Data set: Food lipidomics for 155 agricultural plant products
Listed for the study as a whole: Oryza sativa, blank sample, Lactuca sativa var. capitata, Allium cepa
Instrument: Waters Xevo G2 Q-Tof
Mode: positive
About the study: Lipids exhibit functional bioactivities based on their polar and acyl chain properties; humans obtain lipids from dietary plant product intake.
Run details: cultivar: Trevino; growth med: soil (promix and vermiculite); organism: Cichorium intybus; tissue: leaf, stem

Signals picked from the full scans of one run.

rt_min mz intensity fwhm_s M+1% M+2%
8.45 984.8527 5.5e2 2 - -
8.45 697.4809 4.3e2 5 - -
8.45 774.7045 3.8e2 5 - -
8.45 926.8220 9.0e2 4 - -
8.45 750.3967 5.3e2 2 - -
8.45 1203.3321 4.8e2 2 - -
8.45 139.1285 3.3e2 2 - -
8.46 758.5721 9.4e2 3 - -
8.46 688.4783 8.6e2 1 - -
8.46 924.8169 5.1e2 3 - -
8.46 918.8002 4.4e2 2 - -
8.46 961.8483 4.0e2 4 - -
8.46 784.5470 3.5e2 2 - -
8.46 851.7726 1.2e3 9 - -
8.46 190.9590 1.1e3 6 - -
8.46 811.7575 7.2e2 11 44 -
8.46 829.7169 4.0e2 3 - -
8.46 834.7524 3.3e2 3 - -
8.47 890.8326 7.5e2 4 - -
8.47 111.0917 5.2e2 6 - -
8.47 873.5800 4.6e2 9 - -
8.47 696.4703 4.1e2 6 - -
8.47 151.1252 3.2e2 2 - -
8.48 889.7888 1.3e3 6 - -
8.48 853.7214 6.9e2 6 71 -
8.48 908.5274 3.7e2 3 - -
8.48 171.1488 3.4e2 9 - -
8.49 890.7942 1.5e3 6 - -
8.49 889.8029 1.4e3 5 - -
8.49 330.3332 8.3e2 5 - -
8.49 691.5127 7.4e2 7 - -
8.49 410.3780 6.5e2 4 - -
8.49 673.4798 4.9e2 14 - -
8.49 338.3404 4.5e2 7 - -
8.49 139.1180 4.5e2 3 - -
8.49 609.6336 3.9e2 2 - -
8.50 715.5072 8.5e2 15 - -
8.50 985.8576 4.3e2 6 - -
8.50 784.5693 3.9e2 7 - -
8.50 990.8485 3.4e2 5 - -
8.51 871.5837 1.4e3 4 - -
8.51 409.3859 1.3e3 7 - -
8.51 576.5052 4.6e2 8 - -
8.53 391.2867 1.2e3 10 - -
8.53 688.4922 7.6e2 7 37 -
8.53 695.4719 6.6e2 7 - -
8.53 697.4744 5.9e2 7 - -
8.53 917.8409 5.7e2 7 - -
8.53 645.6513 5.3e2 5 - -
8.53 662.6840 4.6e2 6 - -
8.53 410.3945 4.1e2 8 - -
8.53 888.8046 3.4e2 3 - -
8.53 1005.8853 3.2e2 7 - -
8.54 924.7931 6.0e2 10 - -
8.54 896.7172 5.7e2 6 - -
8.54 851.7373 4.3e2 9 - -
8.55 991.8660 5.8e2 7 - -
8.55 169.1311 5.0e2 7 - -
8.56 712.4859 1.1e3 21 - -
8.56 728.6707 5.2e2 5 - -
8.56 808.5596 4.2e2 5 - -
8.56 689.4864 3.7e2 9 - -
8.57 891.8103 7.2e2 11 - -
8.57 837.7675 5.9e2 7 - -
8.57 615.6054 5.3e2 4 - -
8.57 919.7940 3.7e2 6 - -
8.57 990.8730 3.6e2 6 - -
8.57 905.7967 3.6e2 5 - -
8.59 712.4798 1.2e3 8 - -
8.59 679.6325 9.8e2 6 40 -
8.59 575.4926 5.5e2 5 - -
8.59 760.5749 5.4e2 5 - -
8.59 970.8498 4.6e2 6 - -
8.59 878.7993 3.3e2 10 - -
8.59 914.8190 3.2e2 6 - -
8.61 423.3979 9.7e2 6 - -
8.61 829.6975 7.0e2 14 - -
8.61 853.7067 4.6e2 4 - -
8.61 712.6952 3.8e2 4 - -
8.61 717.4345 3.7e2 8 - -
8.61 692.4981 3.5e2 7 - -
8.61 929.8364 3.2e2 5 - -
8.63 691.5041 8.1e2 7 - -
8.63 905.7567 7.6e2 8 - -
8.63 410.3754 6.4e2 6 - -
8.63 888.7521 4.4e2 2 - -
8.63 782.5434 3.5e2 7 - -
8.63 149.0240 1.1e3 6 - -
8.63 942.8686 4.4e2 5 - -
8.63 692.6242 3.1e2 6 - -
8.63 719.4562 3.1e2 11 - -
8.64 834.7146 3.5e2 2 - -
8.65 836.7595 6.9e2 4 - -
8.65 395.3671 6.8e2 6 - -
8.65 1040.8960 4.3e2 3 - -
8.65 863.7783 3.4e2 7 - -
8.65 808.5453 3.2e2 4 - -
8.65 718.5412 3.1e2 4 - -
8.67 691.6202 8.4e2 4 - -
8.67 907.4983 3.5e2 3 - -
